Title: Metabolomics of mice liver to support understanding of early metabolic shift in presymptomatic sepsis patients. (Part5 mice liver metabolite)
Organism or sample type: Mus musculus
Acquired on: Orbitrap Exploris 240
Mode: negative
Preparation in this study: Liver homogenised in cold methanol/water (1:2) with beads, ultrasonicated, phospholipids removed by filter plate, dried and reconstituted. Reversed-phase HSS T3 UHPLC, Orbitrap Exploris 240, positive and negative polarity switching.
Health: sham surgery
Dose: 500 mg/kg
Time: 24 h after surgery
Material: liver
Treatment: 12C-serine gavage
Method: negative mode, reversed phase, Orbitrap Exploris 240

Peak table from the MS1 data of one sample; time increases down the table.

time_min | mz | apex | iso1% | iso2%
6.23 | 205.840 | 1.1e5 | - | -
6.23 | 207.837 | 1.1e5 | - | -
6.23 | 149.887 | 1.1e5 | - | -
6.23 | 238.875 | 4.8e4 | - | -
6.24 | 322.141 | 2.4e5 | - | -
6.24 | 436.134 | 2.0e5 | - | -
6.24 | 358.117 | 1.8e5 | - | -
6.24 | 757.437 | 1.4e5 | - | -
6.24 | 400.134 | 1.2e5 | - | -
6.24 | 322.118 | 1.1e5 | - | -
6.24 | 650.856 | 9.9e4 | 58 | -
6.24 | 373.209 | 8.4e4 | - | -
6.25 | 406.050 | 2.5e5 | 18 | -
6.25 | 396.022 | 2.0e5 | - | -
6.25 | 330.167 | 1.2e5 | - | -
6.25 | 385.993 | 1.0e5 | - | -
6.25 | 375.121 | 8.8e4 | - | -
6.25 | 341.183 | 8.1e4 | - | -
6.25 | 791.958 | 7.9e4 | - | -
6.25 | 275.104 | 6.4e4 | - | -
6.25 | 387.989 | 6.1e4 | - | -
6.25 | 347.033 | 5.9e4 | - | -
6.25 | 398.018 | 5.5e4 | - | -
6.25 | 316.151 | 4.9e4 | - | -
6.25 | 695.908 | 4.9e4 | - | -
6.26 | 444.197 | 2.1e5 | 24 | -
6.26 | 366.180 | 1.9e5 | - | -
6.26 | 635.342 | 1.8e5 | - | -
6.26 | 713.351 | 1.1e5 | 80 | -
6.26 | 407.157 | 1.1e5 | - | -
6.26 | 309.109 | 9.9e4 | - | -
6.26 | 315.096 | 8.6e4 | - | -
6.26 | 368.177 | 7.0e4 | - | -
6.27 | 759.890 | 8.9e4 | 75 | -
6.27 | 480.189 | 8.6e4 | - | -
6.27 | 119.908 | 8.5e4 | - | -
6.27 | 273.008 | 5.2e4 | - | -
6.27 | 323.124 | 5.0e4 | - | -
6.28 | 261.088 | 3.3e5 | - | -
6.28 | 381.109 | 2.2e5 | - | -
